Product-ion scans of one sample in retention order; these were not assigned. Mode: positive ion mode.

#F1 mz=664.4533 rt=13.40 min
peak | mass | I
1 | 664.4543 | 1.000
2 | 661.4713 | 0.011
3 | 621.4331 | 0.012
4 | 620.4296 | 0.023
5 | 496.2735 | 0.016
6 | 495.2657 | 0.013
7 | 440.2147 | 0.014
8 | 439.2231 | 0.021
9 | 438.2237 | 0.044
10 | 420.2172 | 0.026
11 | 397.2192 | 0.015
12 | 396.2133 | 0.043
13 | 366.3087 | 0.009
14 | 326.2158 | 0.009
15 | 323.0963 | 0.009
16 | 291.2451 | 0.009
17 | 165.1178 | 0.010
18 | 151.0849 | 0.011

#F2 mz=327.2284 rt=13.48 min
peak | mass | I
1 | 327.2296 | 1.000
2 | 325.2231 | 0.186
3 | 263.8856 | 0.140
4 | 261.8922 | 0.149
5 | 233.8985 | 0.317
6 | 232.8643 | 0.175
7 | 222.8614 | 0.127
8 | 217.8885 | 0.249
9 | 216.8953 | 0.125
10 | 215.8878 | 0.154
11 | 210.8833 | 0.159
12 | 204.8672 | 0.121
13 | 192.8723 | 0.182
14 | 174.8612 | 0.200
15 | 126.9694 | 0.254
16 | 115.9645 | 0.262
17 | 110.0605 | 0.138
18 | 98.9861 | 0.221

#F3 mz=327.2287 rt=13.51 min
peak | mass | I
1 | 327.2266 | 1.000
2 | 325.2154 | 0.456
3 | 261.8999 | 0.390
4 | 253.9108 | 0.240
5 | 245.8827 | 0.366
6 | 243.8843 | 0.396
7 | 238.8786 | 0.262
8 | 234.9009 | 0.227
9 | 233.8981 | 0.524
10 | 220.8714 | 0.247
11 | 217.8885 | 0.326
12 | 216.8923 | 0.229
13 | 215.8896 | 0.330
14 | 204.8607 | 0.211
15 | 202.8613 | 0.282
16 | 192.8707 | 0.429
17 | 128.9574 | 0.205
18 | 115.9629 | 0.346

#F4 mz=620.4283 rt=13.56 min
peak | mass | I
1 | 620.4283 | 0.786
2 | 558.0162 | 0.310
3 | 541.0070 | 0.132
4 | 540.0052 | 1.000
5 | 477.9883 | 0.361
6 | 475.9918 | 0.257
7 | 457.9841 | 0.108
8 | 455.9873 | 0.182
9 | 415.9740 | 0.152
10 | 413.9771 | 0.153
11 | 393.9706 | 0.237
12 | 352.2513 | 0.173
13 | 351.9591 | 0.072
14 | 334.2402 | 0.203
15 | 331.9525 | 0.113
16 | 289.9431 | 0.138
17 | 287.9485 | 0.070
18 | 246.9241 | 0.066

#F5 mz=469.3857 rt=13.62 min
peak | mass | I
1 | 469.3849 | 1.000
2 | 467.5435 | 0.089
3 | 466.5409 | 0.117
4 | 466.2683 | 0.079
5 | 445.2810 | 0.063
6 | 384.2205 | 0.067
7 | 366.0464 | 0.062
8 | 355.1045 | 0.063
9 | 342.1045 | 0.066
10 | 313.1803 | 0.071
11 | 307.2044 | 0.077
12 | 220.9706 | 0.067
13 | 184.9921 | 0.079
14 | 168.0657 | 0.080
15 | 167.0982 | 0.062
16 | 139.0547 | 0.065
17 | 126.0909 | 0.084
18 | 118.9672 | 0.094

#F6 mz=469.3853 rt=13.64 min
peak | mass | I
1 | 469.3845 | 1.000
2 | 467.2990 | 0.075
3 | 466.5255 | 0.199
4 | 393.2380 | 0.078
5 | 367.1082 | 0.076
6 | 327.1680 | 0.073
7 | 325.2724 | 0.072
8 | 307.2601 | 0.066
9 | 298.2610 | 0.094
10 | 297.1840 | 0.066
11 | 287.1715 | 0.072
12 | 273.2147 | 0.072
13 | 195.0611 | 0.088
14 | 187.1096 | 0.070
15 | 185.9857 | 0.086
16 | 147.0106 | 0.088
17 | 139.1063 | 0.072
18 | 105.0719 | 0.094

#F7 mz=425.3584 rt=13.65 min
peak | mass | I
1 | 425.3603 | 1.000
2 | 423.3442 | 0.098
3 | 355.2094 | 0.097
4 | 342.1927 | 0.098
5 | 315.1321 | 0.109
6 | 228.0619 | 0.102
7 | 197.0874 | 0.105
8 | 193.1226 | 0.107
9 | 191.1142 | 0.122
10 | 187.0281 | 0.105
11 | 183.0292 | 0.098
12 | 178.9804 | 0.097
13 | 173.0131 | 0.140
14 | 167.0365 | 0.098
15 | 161.1271 | 0.112
16 | 156.9783 | 0.114
17 | 123.0957 | 0.107
18 | 118.9715 | 0.129

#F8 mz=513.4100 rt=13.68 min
peak | mass | I
1 | 513.4124 | 1.000
2 | 511.4085 | 0.115
3 | 440.8293 | 0.075
4 | 386.0304 | 0.065
5 | 381.1835 | 0.075
6 | 346.1828 | 0.094
7 | 319.9599 | 0.095
8 | 310.1239 | 0.068
9 | 286.2627 | 0.074
10 | 263.2695 | 0.091
11 | 256.2593 | 0.122
12 | 217.8115 | 0.075
13 | 150.0289 | 0.086
14 | 137.0648 | 0.092
15 | 135.1193 | 0.079
16 | 133.0983 | 0.105
17 | 122.0723 | 0.065
18 | 101.0743 | 0.099

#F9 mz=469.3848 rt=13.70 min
peak | mass | I
1 | 469.3847 | 1.000
2 | 467.5360 | 0.204
3 | 466.5287 | 0.167
4 | 449.4348 | 0.098
5 | 422.2571 | 0.190
6 | 365.0317 | 0.116
7 | 363.2149 | 0.093
8 | 326.3668 | 0.088
9 | 281.1337 | 0.099
10 | 265.9371 | 0.128
11 | 264.1249 | 0.108
12 | 263.0954 | 0.140
13 | 239.0580 | 0.089
14 | 208.1437 | 0.086
15 | 199.0737 | 0.094
16 | 172.9922 | 0.111
17 | 140.0809 | 0.088
18 | 115.0903 | 0.118

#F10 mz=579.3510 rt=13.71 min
peak | mass | I
1 | 579.3450 | 1.000
2 | 576.4243 | 0.114
3 | 559.4519 | 0.149
4 | 512.2271 | 0.095
5 | 419.2196 | 0.116
6 | 354.2458 | 0.140
7 | 335.2491 | 0.163
8 | 334.2383 | 0.501
9 | 315.1568 | 0.103
10 | 280.2678 | 0.103
11 | 273.2115 | 0.103
12 | 252.2678 | 0.103
13 | 211.2408 | 0.109
14 | 195.1250 | 0.095
15 | 172.0575 | 0.107
16 | 149.1319 | 0.100
17 | 138.0206 | 0.130
18 | 125.1330 | 0.109

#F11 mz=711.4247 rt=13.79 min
peak | mass | I
1 | 711.4230 | 1.000
2 | 667.4453 | 0.135
3 | 666.4597 | 0.184
4 | 642.3583 | 0.159
5 | 572.5175 | 0.188
6 | 439.2019 | 0.172
7 | 430.2224 | 0.140
8 | 410.2613 | 0.138
9 | 369.1829 | 0.142
10 | 366.2289 | 0.162
11 | 324.1907 | 0.138
12 | 240.0640 | 0.159
13 | 235.2012 | 0.135
14 | 217.0758 | 0.138
15 | 214.0814 | 0.150
16 | 198.0205 | 0.174
17 | 121.0970 | 0.145
18 | 117.0949 | 0.213

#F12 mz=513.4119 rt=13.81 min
peak | mass | I
1 | 513.4131 | 1.000
2 | 510.4065 | 0.072
3 | 423.2542 | 0.064
4 | 411.8329 | 0.063
5 | 363.7984 | 0.081
6 | 338.3463 | 0.081
7 | 325.1182 | 0.089
8 | 283.2563 | 0.103
9 | 256.2719 | 0.157
10 | 239.0917 | 0.074
11 | 217.1167 | 0.072
12 | 206.1524 | 0.072
13 | 181.1007 | 0.067
14 | 172.1357 | 0.067
15 | 166.0821 | 0.082
16 | 152.0687 | 0.071
17 | 135.1447 | 0.063
18 | 99.0937 | 0.080

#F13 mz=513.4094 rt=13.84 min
peak | mass | I
1 | 513.4102 | 1.000
2 | 511.3715 | 0.095
3 | 482.4895 | 0.077
4 | 468.3135 | 0.086
5 | 426.7947 | 0.084
6 | 357.2539 | 0.075
7 | 354.2434 | 0.129
8 | 345.2402 | 0.095
9 | 325.2651 | 0.081
10 | 286.8111 | 0.109
11 | 280.8636 | 0.086
12 | 263.1920 | 0.086
13 | 260.1920 | 0.109
14 | 232.2262 | 0.082
15 | 121.0991 | 0.122
16 | 101.0730 | 0.166
17 | 90.9801 | 0.122
18 | 84.0419 | 0.111

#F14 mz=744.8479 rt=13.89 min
peak | mass | I
1 | 744.8405 | 1.000
2 | 705.3823 | 0.134
3 | 670.4531 | 0.134
4 | 644.4860 | 0.159
5 | 643.4720 | 0.147
6 | 629.5231 | 0.208
7 | 621.4060 | 0.157
8 | 583.3865 | 0.149
9 | 496.8195 | 0.236
10 | 495.2639 | 0.140
11 | 447.2932 | 0.155
12 | 438.2847 | 0.151
13 | 436.1632 | 0.314
14 | 388.0560 | 0.136
15 | 293.1815 | 0.147
16 | 273.1929 | 0.167
17 | 221.9378 | 0.132
18 | 102.1282 | 0.163

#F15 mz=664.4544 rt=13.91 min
peak | mass | I
1 | 664.4547 | 1.000
2 | 662.4583 | 0.012
3 | 661.5685 | 0.011
4 | 661.4394 | 0.013
5 | 621.4244 | 0.018
6 | 620.4257 | 0.026
7 | 551.3272 | 0.010
8 | 542.0892 | 0.008
9 | 439.2314 | 0.014
10 | 438.2270 | 0.080
11 | 420.2132 | 0.016
12 | 397.2158 | 0.015
13 | 396.2158 | 0.036
14 | 379.1932 | 0.011
15 | 375.9888 | 0.008
16 | 328.2257 | 0.009
17 | 247.2016 | 0.012
18 | 85.1058 | 0.010

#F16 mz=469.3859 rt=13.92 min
peak | mass | I
1 | 469.3837 | 1.000
2 | 467.5397 | 0.083
3 | 467.1698 | 0.067
4 | 466.5301 | 0.145
5 | 425.2643 | 0.054
6 | 395.2506 | 0.052
7 | 338.3352 | 0.062
8 | 338.0282 | 0.051
9 | 336.8087 | 0.057
10 | 322.2393 | 0.060
11 | 269.1915 | 0.061
12 | 263.1661 | 0.055
13 | 222.1510 | 0.069
14 | 203.1410 | 0.057
15 | 178.1330 | 0.078
16 | 155.0862 | 0.072
17 | 151.1093 | 0.055
18 | 117.0668 | 0.056

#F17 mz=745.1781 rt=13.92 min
peak | mass | I
1 | 745.1763 | 1.000
2 | 704.3943 | 0.167
3 | 664.4601 | 0.120
4 | 663.4521 | 0.131
5 | 629.5136 | 0.193
6 | 629.2465 | 0.155
7 | 622.4179 | 0.137
8 | 621.4274 | 0.167
9 | 584.4037 | 0.170
10 | 551.3233 | 0.244
11 | 525.3535 | 0.131
12 | 496.3260 | 0.155
13 | 467.3116 | 0.142
14 | 438.2885 | 0.200
15 | 409.3275 | 0.119
16 | 379.2280 | 0.154
17 | 252.2726 | 0.130
18 | 215.1471 | 0.122

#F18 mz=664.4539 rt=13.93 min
peak | mass | I
1 | 664.4540 | 1.000
2 | 662.4580 | 0.009
3 | 648.1895 | 0.009
4 | 622.4304 | 0.017
5 | 621.4345 | 0.008
6 | 620.4916 | 0.009
7 | 620.4301 | 0.023
8 | 551.3197 | 0.009
9 | 439.2254 | 0.014
10 | 438.2241 | 0.041
11 | 420.2180 | 0.012
12 | 397.2203 | 0.014
13 | 396.2166 | 0.044
14 | 379.1849 | 0.012
15 | 352.2527 | 0.013
16 | 291.2283 | 0.015
17 | 153.0089 | 0.009
18 | 133.0981 | 0.009

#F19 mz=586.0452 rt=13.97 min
peak | mass | I
1 | 586.0466 | 0.720
2 | 560.7631 | 0.087
3 | 560.0153 | 0.107
4 | 559.0176 | 0.182
5 | 558.0137 | 1.000
6 | 503.0571 | 0.085
7 | 493.9951 | 0.131
8 | 475.9904 | 0.213
9 | 455.9849 | 0.097
10 | 413.9744 | 0.118
11 | 393.9677 | 0.222
12 | 373.9947 | 0.078
13 | 327.9696 | 0.079
14 | 309.9552 | 0.078
15 | 302.2073 | 0.089
16 | 274.9286 | 0.106
17 | 214.9952 | 0.080
18 | 126.0706 | 0.096

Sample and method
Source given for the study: environmental samples
MS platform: maXis
Preparation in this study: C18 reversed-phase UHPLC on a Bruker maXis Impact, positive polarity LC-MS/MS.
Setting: cave
Material: bacterial isolate
Dataset: Cave Bacteria Metabolic Profiling
